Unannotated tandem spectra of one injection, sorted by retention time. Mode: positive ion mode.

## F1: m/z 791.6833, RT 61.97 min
{"ions": [[183.996,1000],[184.997,200],[606.661,183],[773.774,63],[667.704,42],[186.001,40],[772.769,32],[666.702,30],[693.711,26],[732.611,22]]}

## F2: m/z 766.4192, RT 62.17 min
{"ions": [[184.073,1000],[146.982,182],[668.475,154],[164.008,152],[723.529,117],[120.966,106],[707.498,92],[294.316,69],[641.604,62],[322.347,55]]}

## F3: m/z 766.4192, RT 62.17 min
{"ions": [[723.580,1000],[707.639,990],[668.564,390],[625.569,298],[184.058,220],[641.677,189],[642.710,116],[748.429,104],[749.545,82],[406.390,64]]}

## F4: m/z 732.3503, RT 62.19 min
{"ions": [[183.968,1000],[591.626,301],[393.308,195],[714.759,116],[394.374,95],[392.400,89],[713.895,56],[340.420,42],[364.366,33],[672.758,30]]}

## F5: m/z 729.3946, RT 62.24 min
{"ions": [[711.493,1000],[712.507,988],[351.429,355],[391.362,271],[669.599,244],[710.270,171],[390.339,161],[354.394,151],[334.383,151],[670.583,139]]}

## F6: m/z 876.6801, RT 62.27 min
{"ions": [[735.650,1000],[183.933,698],[817.689,147],[691.709,94],[816.526,68],[794.672,66],[858.753,60],[592.242,40],[775.648,35],[492.469,26]]}

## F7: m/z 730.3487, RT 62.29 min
{"ions": [[730.352,1000],[184.073,202],[625.264,189],[477.393,178],[332.114,177],[586.977,173],[589.382,164],[136.090,157],[400.875,154],[461.153,153]]}

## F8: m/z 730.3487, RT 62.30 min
{"ions": [[392.326,1000],[393.303,765],[713.682,581],[339.406,229],[340.347,226],[364.337,147],[712.914,139],[671.689,112],[365.312,85],[439.248,62]]}

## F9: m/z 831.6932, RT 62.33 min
{"ions": [[183.982,1000],[788.612,427],[813.720,385],[669.703,121],[690.663,59],[787.662,53],[708.667,43],[668.712,28],[707.646,22],[414.309,20]]}

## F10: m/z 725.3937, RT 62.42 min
{"ions": [[351.327,1000],[708.144,406],[333.314,271],[339.964,260],[364.296,30],[666.625,29],[681.474,26],[627.561,21]]}

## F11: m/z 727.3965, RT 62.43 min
{"ions": [[351.365,1000],[710.307,939],[353.355,538],[352.381,510],[709.348,445],[668.625,367],[365.382,201],[342.085,192],[335.372,191],[340.085,176]]}

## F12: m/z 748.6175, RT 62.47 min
{"ions": [[183.991,1000],[607.734,104],[364.268,78],[730.647,37],[185.010,32],[385.357,28]]}

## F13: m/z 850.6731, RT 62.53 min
{"ions": [[850.673,1000],[184.073,845],[667.620,32],[185.077,24],[125.000,24]]}

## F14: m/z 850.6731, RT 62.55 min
{"ions": [[709.679,1000],[791.690,373],[183.996,320],[790.685,238],[651.621,49],[749.572,29]]}

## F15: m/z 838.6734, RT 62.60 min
{"ions": [[838.673,1000],[146.982,126],[184.073,71],[656.636,69],[656.553,68],[634.582,49],[780.632,43],[293.303,22],[655.624,21],[780.516,16]]}

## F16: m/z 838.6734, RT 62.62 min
{"ions": [[780.644,1000],[659.715,131],[656.656,121],[654.640,113],[779.641,112],[677.797,63],[658.773,55],[715.660,52],[657.738,43],[792.581,38]]}

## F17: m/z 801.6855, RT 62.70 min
{"ions": [[184.014,1000],[660.729,175],[783.803,124],[184.998,29]]}

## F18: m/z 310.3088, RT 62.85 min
{"ions": [[310.309,1000],[309.326,876],[310.340,110],[310.384,9],[310.219,8],[310.251,7],[310.235,7],[309.221,5],[310.368,5],[309.239,5]]}

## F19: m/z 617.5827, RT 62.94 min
{"ions": [[599.702,1000],[307.321,485],[335.393,419],[279.271,359],[581.705,102],[559.658,95],[598.761,81],[600.677,72],[557.611,57],[250.236,54]]}

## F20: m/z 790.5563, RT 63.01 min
{"ions": [[605.606,1000],[183.978,700],[184.973,86],[649.630,84],[666.741,46],[772.739,40],[771.768,29],[731.593,29],[665.645,28],[692.581,28]]}

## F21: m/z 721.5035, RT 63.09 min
{"ions": [[184.025,1000],[703.692,406],[437.497,177],[704.697,95],[185.077,87],[661.548,86],[702.682,82],[580.587,56],[660.770,54],[597.725,52]]}

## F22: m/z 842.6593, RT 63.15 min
{"ions": [[183.977,1000],[824.784,183],[783.655,87],[657.578,80],[184.967,76],[784.660,57],[782.673,34],[823.801,30],[787.363,27],[799.638,25]]}

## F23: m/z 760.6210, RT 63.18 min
{"ions": [[619.722,1000],[184.041,142],[421.431,113],[420.430,68],[422.427,62],[393.392,54],[742.747,49],[365.349,48],[392.392,43],[364.338,37]]}

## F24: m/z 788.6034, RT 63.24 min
{"ions": [[183.988,1000],[647.700,343],[603.603,165],[646.727,78],[770.823,37],[184.814,34],[769.773,33],[690.679,31],[689.769,20]]}

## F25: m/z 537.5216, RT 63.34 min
{"ions": [[281.214,1000],[297.260,382],[225.166,378],[263.220,280],[519.481,237],[155.060,224],[169.088,198],[239.191,174],[141.038,157],[127.011,137]]}

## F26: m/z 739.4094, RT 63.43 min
{"ions": [[365.375,1000],[619.676,524],[347.395,299],[641.613,282],[339.981,262],[721.732,227],[722.514,224],[614.695,152],[593.747,118],[615.653,101]]}

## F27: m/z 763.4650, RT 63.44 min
{"ions": [[407.401,1000],[389.419,458],[322.020,235],[184.010,223],[746.544,151],[622.695,134],[745.860,101],[621.678,98],[506.169,94],[283.048,93]]}

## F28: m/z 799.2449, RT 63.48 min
{"ions": [[739.654,1000],[740.649,331],[184.016,212],[657.664,76],[781.830,70],[755.612,67],[780.871,60],[738.638,49],[615.678,45],[658.769,34]]}

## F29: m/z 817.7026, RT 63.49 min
{"ions": [[184.039,1000],[185.016,275],[799.835,258],[186.013,81],[799.099,26],[376.456,22]]}

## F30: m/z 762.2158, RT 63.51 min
{"ions": [[184.073,1000],[283.048,150],[281.051,136],[185.077,127],[149.045,110],[417.034,106],[343.015,104],[301.059,102],[282.051,81],[357.067,80]]}

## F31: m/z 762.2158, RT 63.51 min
{"ions": [[620.706,1000],[283.053,927],[505.206,859],[507.182,808],[281.064,648],[431.163,558],[184.042,552],[506.196,540],[282.069,521],[432.133,314]]}

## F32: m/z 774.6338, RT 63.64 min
{"ions": [[183.960,1000],[633.616,148],[731.539,55],[756.716,39],[619.734,28],[755.784,23]]}

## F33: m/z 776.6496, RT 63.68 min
{"ions": [[184.025,1000],[635.729,114],[591.647,59],[392.342,38],[184.996,29],[758.761,25],[652.695,24]]}

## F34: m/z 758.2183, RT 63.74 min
{"ions": [[281.051,1000],[339.289,690],[415.037,660],[299.061,652],[367.320,626],[341.017,620],[184.073,575],[355.070,550],[221.084,465],[395.352,460]]}

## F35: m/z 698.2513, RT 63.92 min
{"ions": [[221.084,1000],[225.043,523],[149.045,414],[281.051,411],[295.103,349],[239.095,287],[299.061,252],[207.032,237],[147.066,156],[369.121,148]]}

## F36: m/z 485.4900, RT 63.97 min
{"ions": [[485.493,1000],[97.100,330],[353.194,317],[425.247,295],[465.139,273],[411.225,262],[114.140,253],[142.074,250],[483.319,249],[465.975,245]]}

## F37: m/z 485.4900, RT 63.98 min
{"ions": [[467.372,1000],[468.441,319],[427.332,172],[449.446,159],[425.365,144],[429.492,83],[442.368,77],[359.317,77],[439.270,72],[476.317,72]]}

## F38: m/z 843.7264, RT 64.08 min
{"ions": [[183.995,1000],[825.823,136],[783.859,38],[719.793,31],[784.712,26],[184.865,22]]}

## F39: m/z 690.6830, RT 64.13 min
{"ions": [[565.409,1000],[672.748,937],[632.804,482],[673.782,442],[579.410,438],[453.319,190],[672.053,186],[630.559,176],[184.053,155],[631.684,128]]}

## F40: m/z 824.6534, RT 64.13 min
{"ions": [[765.575,1000],[146.982,764],[619.602,549],[184.073,431],[164.008,355],[661.612,313],[641.584,300],[683.594,290],[766.578,226],[120.966,199]]}

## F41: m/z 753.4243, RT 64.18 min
{"ions": [[379.417,1000],[736.307,273],[340.073,237]]}

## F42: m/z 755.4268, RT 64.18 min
{"ions": [[379.397,1000],[381.427,700],[380.435,478],[738.603,449],[737.854,341],[340.123,191],[342.123,186],[695.536,120],[736.520,111],[341.074,103]]}

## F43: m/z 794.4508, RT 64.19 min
{"ions": [[184.073,1000],[146.982,168],[751.560,144],[164.008,143],[735.528,130],[120.966,84],[589.556,50],[631.602,47],[307.299,35],[264.268,32]]}

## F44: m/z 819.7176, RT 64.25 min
{"ions": [[184.042,1000],[185.011,254],[801.784,107],[186.028,88],[760.745,24],[759.953,23]]}

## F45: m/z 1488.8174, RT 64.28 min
{"ions": [[879.855,1000],[751.631,885],[1471.518,702],[1351.041,668],[653.925,657],[1374.361,559],[1365.978,489],[763.873,427],[898.445,400],[872.528,230]]}

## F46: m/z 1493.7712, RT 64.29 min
{"ions": [[877.602,1000],[873.587,907],[893.603,891],[891.598,707],[1476.036,688],[921.490,510],[717.671,354],[847.677,349],[852.424,342],[603.720,306]]}

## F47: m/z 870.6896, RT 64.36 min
{"ions": [[184.000,1000],[827.697,99],[810.671,84],[811.725,83],[852.894,71],[769.560,58],[685.583,52],[606.562,28],[729.749,27],[851.934,26]]}

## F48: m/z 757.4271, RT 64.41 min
{"ions": [[739.768,1000],[697.695,688],[740.571,457],[738.916,375],[698.692,277],[363.349,246],[672.693,194],[713.682,176],[699.559,157],[419.367,155]]}

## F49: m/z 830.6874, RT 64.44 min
{"ions": [[183.973,1000],[689.737,766],[184.983,204],[812.833,161],[787.597,95],[688.741,95],[771.654,91],[770.878,57],[185.960,56],[631.655,40]]}

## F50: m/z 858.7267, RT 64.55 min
{"ions": [[815.679,1000],[840.848,448],[474.412,242],[183.992,212],[673.746,210],[717.636,199],[799.615,191],[816.697,177],[798.758,142],[735.700,128]]}

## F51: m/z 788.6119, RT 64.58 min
{"ions": [[183.960,1000],[603.577,330],[770.734,142],[647.689,84],[393.343,45],[729.685,40],[769.778,35],[728.737,30],[184.943,27],[690.709,27]]}

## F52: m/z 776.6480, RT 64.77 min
{"ions": [[184.023,1000],[591.662,135],[392.349,119],[758.759,66],[635.668,56],[652.731,45],[577.602,44],[184.915,40],[733.672,40],[385.367,35]]}

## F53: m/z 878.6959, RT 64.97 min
{"ions": [[183.992,1000],[737.720,522],[819.695,483],[818.718,449],[817.892,62],[592.547,41],[860.858,37],[835.763,37],[755.693,34],[695.715,30]]}

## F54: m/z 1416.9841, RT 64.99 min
{"ions": [[843.452,1000],[871.492,801],[825.543,458],[853.517,326],[1399.266,275],[851.504,232],[897.608,229],[869.354,153],[879.508,145],[1381.201,133]]}

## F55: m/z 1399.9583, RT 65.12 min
{"ions": [[1382.244,1000],[823.584,650],[1123.773,529],[1340.276,514],[822.442,497],[1310.312,491],[547.536,452],[1364.107,402],[825.501,399],[1381.288,392]]}

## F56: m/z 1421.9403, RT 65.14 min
{"ions": [[847.481,1000],[849.460,931],[875.506,641],[821.469,581],[573.520,331],[575.524,316],[601.551,215],[547.509,193],[873.478,93],[823.511,64]]}

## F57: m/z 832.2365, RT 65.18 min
{"ions": [[355.070,1000],[221.084,470],[281.051,463],[299.061,285],[149.045,271],[341.017,258],[415.037,236],[285.009,171],[359.028,167],[225.043,143]]}

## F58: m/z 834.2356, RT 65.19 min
{"ions": [[355.069,1000],[221.084,691],[357.067,652],[281.051,604],[149.045,504],[356.070,492],[299.061,402],[341.017,237],[283.048,229],[239.094,208]]}

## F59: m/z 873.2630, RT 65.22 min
{"ions": [[599.579,1000],[813.729,843],[854.942,733],[855.842,693],[814.760,430],[687.734,425],[184.041,368],[812.914,244],[688.853,229],[830.722,178]]}

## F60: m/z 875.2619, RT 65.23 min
{"ions": [[815.640,1000],[816.688,564],[601.629,297],[689.672,142],[831.713,139],[690.698,130],[856.976,124],[733.741,113],[857.882,89],[734.693,66]]}

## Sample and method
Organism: Homo sapiens
Mass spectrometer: LTQ Orbitrap Velos
Preparation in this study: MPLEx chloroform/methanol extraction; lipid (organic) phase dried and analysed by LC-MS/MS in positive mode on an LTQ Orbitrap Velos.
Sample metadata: treatment: icMERS-CoV infection; method: lipidomics, positive mode; time: 7 hours; material: Calu-3 2B4 cells
Dataset: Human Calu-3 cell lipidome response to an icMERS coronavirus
